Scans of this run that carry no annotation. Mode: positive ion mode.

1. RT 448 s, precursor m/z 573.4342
strong (>30%): 573.434
weak (<5%): 142.939 333.243 453.351 493.359 553.344 553.684 554.018 554.356 571.397

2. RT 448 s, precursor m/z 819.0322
strong (>30%): 819.032
weak (<5%): 503.296 617.409 659.399 705.742 815.526 815.591 816.385 816.520 817.271

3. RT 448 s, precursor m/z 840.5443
strong (>30%): 840.544
medium (5-30%): 837.587
weak (<5%): 70.962 98.069 132.881 183.100 226.948 837.537 838.477 838.548

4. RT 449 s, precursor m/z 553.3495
strong (>30%): 553.348
medium (5-30%): 471.363 472.371 550.389 551.382
weak (<5%): 185.079 255.099 481.798 511.837 549.369

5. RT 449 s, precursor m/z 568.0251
strong (>30%): 568.024
medium (5-30%): 127.114 158.960 226.951 465.758 477.287 565.307 565.357 565.402 566.385

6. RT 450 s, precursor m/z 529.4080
strong (>30%): 529.407
weak (<5%): 147.118 255.760 258.138 339.144 360.417 364.414 412.203 524.271 527.370

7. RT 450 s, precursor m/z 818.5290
strong (>30%): 818.530
weak (<5%): 515.317 562.297 749.409 782.487 801.540 815.513 815.536 816.550 816.987

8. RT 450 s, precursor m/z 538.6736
strong (>30%): 538.673
medium (5-30%): 535.368
weak (<5%): 127.078 181.119 210.117 211.094 211.131 479.350 535.398 536.374

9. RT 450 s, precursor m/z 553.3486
strong (>30%): 471.363 553.352
medium (5-30%): 472.372 473.366 485.374 487.369 490.325 550.366 551.377 551.424

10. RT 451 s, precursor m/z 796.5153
strong (>30%): 796.515
weak (<5%): 397.320 759.972 760.984 761.484 793.445 793.495 793.547 794.448 794.509

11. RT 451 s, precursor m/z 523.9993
strong (>30%): 523.999
medium (5-30%): 521.341
weak (<5%): 137.055 265.181 319.300 388.854 488.713 491.130 521.374 522.344

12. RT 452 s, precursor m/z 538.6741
strong (>30%): 538.671
medium (5-30%): 64.078 121.063 151.048 163.108 227.140 347.260 521.381 535.355 535.404

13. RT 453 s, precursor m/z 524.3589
strong (>30%): 524.360
weak (<5%): 467.362 483.353

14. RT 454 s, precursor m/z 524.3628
strong (>30%): 524.363
weak (<5%): 135.116 521.376

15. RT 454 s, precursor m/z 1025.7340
strong (>30%): 1025.734
weak (<5%): 489.361 505.350 541.335 575.406 589.424 731.008 1021.688 1023.636 1023.700

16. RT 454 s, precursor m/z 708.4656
strong (>30%): 708.465
medium (5-30%): 705.383
weak (<5%): 706.384

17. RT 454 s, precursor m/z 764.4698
strong (>30%): 730.475 730.979 731.478
medium (5-30%): 708.462 731.979 760.986 761.521 762.464
weak (<5%): 728.493 762.527

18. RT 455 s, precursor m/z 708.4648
strong (>30%): 708.465
medium (5-30%): 705.383
weak (<5%): 705.495 706.384 706.477

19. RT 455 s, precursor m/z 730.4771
strong (>30%): 730.477
medium (5-30%): 728.498
weak (<5%): 107.083 647.477 648.469 661.353 665.491 694.445 695.439 727.428

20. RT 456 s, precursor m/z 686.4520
strong (>30%): 686.451
weak (<5%): 603.452 683.435 683.492 684.465

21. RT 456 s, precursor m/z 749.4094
strong (>30%): 749.410
medium (5-30%): 629.457 630.463 686.450 747.519
weak (<5%): 265.104 631.459 664.446 686.951 708.957

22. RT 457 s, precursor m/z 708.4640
strong (>30%): 708.464
medium (5-30%): 705.384
weak (<5%): 450.250 704.507 705.471 705.483 705.984 706.388 706.480

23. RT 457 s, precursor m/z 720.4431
strong (>30%): 686.449 686.951
medium (5-30%): 687.453 687.954 688.452 718.489
weak (<5%): 717.475

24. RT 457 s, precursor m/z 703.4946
strong (>30%): 701.485 703.494
medium (5-30%): 401.226 402.233 423.223 585.437 586.435 664.448 665.439 671.419

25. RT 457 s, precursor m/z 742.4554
strong (>30%): 708.465 708.964 709.468
medium (5-30%): 686.450 686.953 687.451 709.965 710.463 739.497 740.507

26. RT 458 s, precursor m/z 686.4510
strong (>30%): 686.451
weak (<5%): 276.158 649.408 683.487 684.452 684.941

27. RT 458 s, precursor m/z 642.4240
strong (>30%): 642.425
weak (<5%): 177.115 178.113 317.172 586.398 638.888 639.433 639.463 640.435 640.462

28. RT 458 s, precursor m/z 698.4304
strong (>30%): 664.436 664.937
medium (5-30%): 665.439 665.941
weak (<5%): 695.465 696.487

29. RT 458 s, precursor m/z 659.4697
strong (>30%): 659.468
medium (5-30%): 317.179 335.183 375.188 377.205 387.242 626.419 657.378 657.438 657.480

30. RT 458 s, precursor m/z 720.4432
strong (>30%): 686.450 686.951
medium (5-30%): 642.418 664.426 664.934 687.457 687.946 717.487 718.480 718.537

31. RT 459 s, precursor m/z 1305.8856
strong (>30%): 1305.887
medium (5-30%): 225.166 303.816 642.424 721.442 901.067 1293.151 1302.750
weak (<5%): 551.318 762.482

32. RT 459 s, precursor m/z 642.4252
strong (>30%): 642.426
weak (<5%): 641.449 642.333

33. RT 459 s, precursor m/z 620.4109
strong (>30%): 620.411
weak (<5%): 166.085 177.118 241.156 596.679 617.326 617.437 618.439 618.728

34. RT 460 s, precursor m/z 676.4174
strong (>30%): 642.424 642.926 643.426
medium (5-30%): 643.929 673.452
weak (<5%): 644.424 674.457

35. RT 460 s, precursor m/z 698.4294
strong (>30%): 664.436 664.937
medium (5-30%): 226.956 401.231 642.421 642.925 665.436 665.939 695.464 696.476

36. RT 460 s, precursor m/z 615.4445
strong (>30%): 615.442
medium (5-30%): 147.122 291.263 319.808 329.237 330.243 333.156 361.203 363.258 613.427

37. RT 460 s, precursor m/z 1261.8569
strong (>30%): 1261.861
weak (<5%): 417.244 451.239 469.365 476.283 578.156 627.481 649.423 1259.748 1259.839

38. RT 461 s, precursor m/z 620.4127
strong (>30%): 620.413
weak (<5%): 619.420 620.319

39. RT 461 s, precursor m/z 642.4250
strong (>30%): 642.425
weak (<5%): 317.170 477.314 640.452

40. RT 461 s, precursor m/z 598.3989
strong (>30%): 598.399
weak (<5%): 199.129 267.160 343.184 533.376 533.422 594.863 595.408 595.874 596.692

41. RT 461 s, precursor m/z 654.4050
strong (>30%): 620.411 620.913 621.413
medium (5-30%): 621.914 651.440 652.438
weak (<5%): 652.476

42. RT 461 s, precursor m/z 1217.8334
strong (>30%): 1217.832
weak (<5%): 226.948 319.188 401.229 557.174 703.298 1213.756 1214.854 1215.691 1215.833

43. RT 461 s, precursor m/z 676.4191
strong (>30%): 642.426 642.920
medium (5-30%): 417.218 418.231 620.409 642.508 643.425 643.926 673.471 674.458

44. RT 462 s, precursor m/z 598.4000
strong (>30%): 598.401
weak (<5%): 597.416

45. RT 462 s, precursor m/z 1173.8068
strong (>30%): 1173.808
weak (<5%): 281.132 430.909 551.393 586.443 603.471 650.436 663.451 689.464 1171.732

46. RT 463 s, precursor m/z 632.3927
strong (>30%): 598.399 598.899
medium (5-30%): 599.402 599.903 600.401
weak (<5%): 576.887

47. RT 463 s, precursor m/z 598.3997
strong (>30%): 598.400
weak (<5%): 144.080 596.698

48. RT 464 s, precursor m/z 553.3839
strong (>30%): 553.384
medium (5-30%): 551.393
weak (<5%): 211.095 502.128 551.646

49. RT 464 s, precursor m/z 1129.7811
strong (>30%): 1129.778
weak (<5%): 132.009 589.378 591.416 605.393 619.457 1126.987 1127.673 1127.744 1127.843

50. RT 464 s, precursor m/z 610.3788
strong (>30%): 576.386 576.885
medium (5-30%): 577.389 577.888
weak (<5%): 578.381 607.438 608.431

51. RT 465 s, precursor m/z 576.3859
strong (>30%): 576.386
weak (<5%): 321.162 573.374 573.408 574.372

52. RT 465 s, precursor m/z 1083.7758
strong (>30%): 1083.775
weak (<5%): 331.162 388.231 574.428 587.403 591.421 689.466 738.499 1079.683 1081.704

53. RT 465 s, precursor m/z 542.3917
strong (>30%): 117.091 173.152 311.219 369.265 371.235 429.283 475.339 539.343 540.360 540.856

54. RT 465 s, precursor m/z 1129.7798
strong (>30%): 1129.781
medium (5-30%): 455.246 603.354 675.418
weak (<5%): 232.903 405.216 600.417 633.435 664.481 995.648

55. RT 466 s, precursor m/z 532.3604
strong (>30%): 532.361
weak (<5%): 531.365 531.868

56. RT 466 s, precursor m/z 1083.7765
strong (>30%): 1083.776
weak (<5%): 545.373 561.381 679.480 999.145 1029.727 1080.761 1081.762 1081.780 1081.860

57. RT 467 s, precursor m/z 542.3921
strong (>30%): 173.154 510.344 510.843
medium (5-30%): 115.112 231.197 311.217 387.273 485.352 539.392 540.849

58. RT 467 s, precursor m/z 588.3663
strong (>30%): 333.168 553.383 553.886 554.372 554.874
medium (5-30%): 233.119 334.173 532.356 555.373 586.383

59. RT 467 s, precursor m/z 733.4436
strong (>30%): 733.444
medium (5-30%): 226.951 265.954 325.215 532.357 570.501 729.465 729.513 730.976 731.503

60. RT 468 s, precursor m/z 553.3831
strong (>30%): 553.383
weak (<5%): 550.371 551.390

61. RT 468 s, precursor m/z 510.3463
strong (>30%): 510.348
weak (<5%): 467.345 507.361 508.349

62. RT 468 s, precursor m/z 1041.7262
strong (>30%): 1041.726
medium (5-30%): 1039.714
weak (<5%): 191.105 317.173 369.205 413.267 489.327 575.443 613.348 1037.702

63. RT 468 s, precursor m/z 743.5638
strong (>30%): 743.565
weak (<5%): 249.160 305.138 379.221 563.372 605.416 675.482 676.483 684.436 741.540

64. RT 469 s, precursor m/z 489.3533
strong (>30%): 233.115
medium (5-30%): 234.116
weak (<5%): 235.128

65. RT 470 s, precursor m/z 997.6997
strong (>30%): 997.698
medium (5-30%): 533.384
weak (<5%): 233.113 489.351 532.370 535.372 549.420 994.688 995.673 995.752

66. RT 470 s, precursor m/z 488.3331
strong (>30%): 233.115 488.332
medium (5-30%): 234.118
weak (<5%): 235.130

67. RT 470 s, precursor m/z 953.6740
strong (>30%): 953.674
medium (5-30%): 233.114
weak (<5%): 226.951 477.351 479.368 489.356 490.352 491.364 951.508 951.643

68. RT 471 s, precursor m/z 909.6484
strong (>30%): 909.648
weak (<5%): 129.988 191.103 477.345 483.352 489.342 906.668 907.033 907.560 907.627

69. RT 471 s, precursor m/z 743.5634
strong (>30%): 743.565
medium (5-30%): 707.968 741.530
weak (<5%): 254.163 280.162 417.221 679.443 707.449 741.494 741.509

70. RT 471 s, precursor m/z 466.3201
strong (>30%): 466.318
weak (<5%): 126.071 129.984 147.118 165.092 193.127 227.107 307.257 430.025 463.259

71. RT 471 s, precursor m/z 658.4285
strong (>30%): 247.133 267.158 274.144 655.481 656.421 656.923 658.428
medium (5-30%): 405.225 538.395 599.416

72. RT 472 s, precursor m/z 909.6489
strong (>30%): 909.649
weak (<5%): 259.171 477.346 572.388 574.352 649.417 905.642 906.623 906.666 907.634

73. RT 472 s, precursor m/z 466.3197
strong (>30%): 466.317
weak (<5%): 153.115 161.141 195.139 203.177 222.121 224.058 229.101 281.175 464.365

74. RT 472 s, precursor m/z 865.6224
strong (>30%): 865.623
weak (<5%): 191.104 505.355 577.360 862.620 863.270 863.574 863.621 863.994

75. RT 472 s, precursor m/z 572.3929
strong (>30%): 248.129 572.395
medium (5-30%): 202.122 266.136 288.116 317.172 319.186 400.242 460.265 512.375

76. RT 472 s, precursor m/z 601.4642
strong (>30%): 601.465
medium (5-30%): 303.194 345.197 599.428
weak (<5%): 182.234 277.140 327.197 585.446 598.328 599.706

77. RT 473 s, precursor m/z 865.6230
strong (>30%): 865.621
weak (<5%): 129.988 345.204 547.389 680.380 861.572 862.577 863.586

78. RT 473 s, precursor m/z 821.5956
strong (>30%): 821.597
weak (<5%): 171.000 477.360 533.381 563.351 717.508 817.552 818.542 818.574 819.531

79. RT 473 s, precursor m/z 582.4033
strong (>30%): 582.403
weak (<5%): 111.085 233.118 279.264 329.196 422.889 455.911 515.365 579.416 580.422

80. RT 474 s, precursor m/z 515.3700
strong (>30%): 261.145
medium (5-30%): 185.142 203.104 233.115 234.123 235.130 262.149 286.205 513.411 515.371

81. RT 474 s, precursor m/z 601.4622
strong (>30%): 345.206 599.425 601.462
medium (5-30%): 243.139 324.892 344.294 533.375 537.290 568.387 597.777

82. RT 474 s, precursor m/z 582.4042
strong (>30%): 582.404
weak (<5%): 517.377

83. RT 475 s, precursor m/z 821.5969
strong (>30%): 821.597
weak (<5%): 582.390 747.471 751.484 787.508 817.481 817.585 818.031 818.554 819.521

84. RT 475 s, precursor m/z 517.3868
strong (>30%): 261.147 517.385
medium (5-30%): 233.116 262.151 263.151
weak (<5%): 119.089 121.100 145.099 234.118 515.371

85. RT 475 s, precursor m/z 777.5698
strong (>30%): 777.570
weak (<5%): 459.301 743.488 743.544 773.516 774.533 774.994 775.536 775.890 776.002

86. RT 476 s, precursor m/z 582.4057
strong (>30%): 582.405
weak (<5%): 581.391

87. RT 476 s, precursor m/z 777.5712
strong (>30%): 777.571
weak (<5%): 154.959 265.966 292.161 419.237 519.300 520.295 743.495 774.522 775.536

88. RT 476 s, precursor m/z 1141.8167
strong (>30%): 1141.816
weak (<5%): 226.952 430.904 589.406 648.482 1137.726 1138.740 1138.828 1139.163 1139.775

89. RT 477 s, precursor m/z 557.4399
strong (>30%): 557.438
medium (5-30%): 305.171 317.174 555.419
weak (<5%): 197.130 223.086 318.180 319.212 459.352 539.648

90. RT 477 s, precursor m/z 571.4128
strong (>30%): 115.110 173.155 317.170 568.369 568.876 569.377
medium (5-30%): 185.135 311.219 315.160 568.434

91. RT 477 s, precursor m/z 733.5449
strong (>30%): 733.545
weak (<5%): 165.092 385.212 407.204 407.253 448.285 477.278 730.521 731.470 731.522

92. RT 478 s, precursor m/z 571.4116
strong (>30%): 173.155 185.133 231.196 315.158 317.171 568.373 568.384 568.875 569.381 569.880

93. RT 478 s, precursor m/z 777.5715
strong (>30%): 777.571
medium (5-30%): 163.067 333.206 417.225 418.219 518.286 533.389 774.521 774.976 775.531

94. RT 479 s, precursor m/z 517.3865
strong (>30%): 261.148 517.383
medium (5-30%): 262.150 514.417
weak (<5%): 233.111 515.369 515.412

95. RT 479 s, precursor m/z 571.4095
strong (>30%): 173.155 185.135 214.154 289.242 311.219 317.173 568.388 569.373 569.402
medium (5-30%): 315.158

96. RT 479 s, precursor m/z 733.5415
strong (>30%): 733.544
medium (5-30%): 226.947 477.351 730.498 731.474 731.519
weak (<5%): 233.072 391.253 401.227 577.408

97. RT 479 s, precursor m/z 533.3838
strong (>30%): 533.380
weak (<5%): 153.091 209.110 249.106 249.157 266.031 277.144 296.814 311.313 341.239

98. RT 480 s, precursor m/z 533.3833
strong (>30%): 533.383
medium (5-30%): 249.110
weak (<5%): 241.920 277.153 279.154 358.254 395.810 530.378 531.364 531.379

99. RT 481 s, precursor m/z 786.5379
strong (>30%): 786.541
medium (5-30%): 226.952 719.507 783.533 783.992 784.555 784.979
weak (<5%): 184.073 531.372 784.469

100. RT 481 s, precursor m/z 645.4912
strong (>30%): 645.491
medium (5-30%): 643.469
weak (<5%): 249.107 317.171 347.219 359.187 391.215 417.290 445.313 643.771

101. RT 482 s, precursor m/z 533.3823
strong (>30%): 533.381
weak (<5%): 119.093 249.113 275.123 305.138 381.304 502.320 513.360 531.372 531.422

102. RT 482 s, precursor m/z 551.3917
strong (>30%): 551.394
medium (5-30%): 239.124 241.148 243.130 293.174 487.361 532.668 544.463 549.356 549.410

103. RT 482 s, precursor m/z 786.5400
strong (>30%): 786.543
medium (5-30%): 226.953 365.137 505.370 533.367 719.508 749.506 783.542 784.539 784.562

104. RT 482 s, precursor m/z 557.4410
strong (>30%): 557.439
weak (<5%): 175.204 249.113 302.149 303.156 305.192 317.169 399.119 491.372 555.425

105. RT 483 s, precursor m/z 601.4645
strong (>30%): 601.464
medium (5-30%): 599.448
weak (<5%): 191.140 285.205 330.236 345.202 346.207 357.261 533.383 534.378

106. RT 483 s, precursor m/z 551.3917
strong (>30%): 551.388
medium (5-30%): 92.002 239.123 252.129 295.151 313.272 347.322 353.280 548.401 549.408

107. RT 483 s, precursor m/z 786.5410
strong (>30%): 786.539
medium (5-30%): 719.449 783.510 783.550 784.044 784.508 784.529 784.540 785.022
weak (<5%): 782.528

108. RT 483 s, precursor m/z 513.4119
strong (>30%): 513.413
weak (<5%): 154.939 175.038 235.129 398.464 404.396 427.785 511.338 511.404 511.555

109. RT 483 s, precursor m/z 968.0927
strong (>30%): 533.386 968.087
medium (5-30%): 168.066 491.382 522.375 531.378 963.702 965.458 965.640 966.466

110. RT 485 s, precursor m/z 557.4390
strong (>30%): 557.439
medium (5-30%): 129.076 217.086 287.128 303.153 337.196 516.442 554.896 555.426
weak (<5%): 299.150

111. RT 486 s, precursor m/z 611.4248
strong (>30%): 611.425
weak (<5%): 333.175 608.454 608.699 609.029 609.113 609.366 609.450 609.691

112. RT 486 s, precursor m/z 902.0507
strong (>30%): 902.054
medium (5-30%): 226.949 491.372 899.441 899.604 899.957
weak (<5%): 154.101 426.350 430.916 563.396

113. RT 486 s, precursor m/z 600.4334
strong (>30%): 115.112 173.153 226.953 231.194 317.174 333.165 345.163 345.204 597.437 598.414

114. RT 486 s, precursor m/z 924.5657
strong (>30%): 922.008
medium (5-30%): 920.961 921.414 921.620 921.656 922.414 922.630 922.677 923.004 924.564

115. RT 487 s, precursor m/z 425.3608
strong (>30%): 425.358
medium (5-30%): 105.070 119.086 123.113 135.116 145.100 156.095 175.108 187.112 411.364

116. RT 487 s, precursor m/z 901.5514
strong (>30%): 901.551
medium (5-30%): 561.411 694.483 736.535 897.624 898.447 898.636 898.932 899.060 899.620

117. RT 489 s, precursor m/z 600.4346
strong (>30%): 173.154 185.136 214.155 231.195 345.204 429.281 598.411
medium (5-30%): 115.111 317.175 369.263

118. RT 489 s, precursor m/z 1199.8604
strong (>30%): 1199.862
weak (<5%): 233.070 300.898 317.168 318.945 479.000 631.321 747.476 1065.062 1197.860

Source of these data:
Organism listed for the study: Homo sapiens
MS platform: maXis
Preparation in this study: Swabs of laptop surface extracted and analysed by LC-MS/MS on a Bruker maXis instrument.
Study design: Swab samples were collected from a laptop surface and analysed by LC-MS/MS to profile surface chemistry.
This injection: material: laptop surface swab; setting: laptop surface
Data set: laptop v3
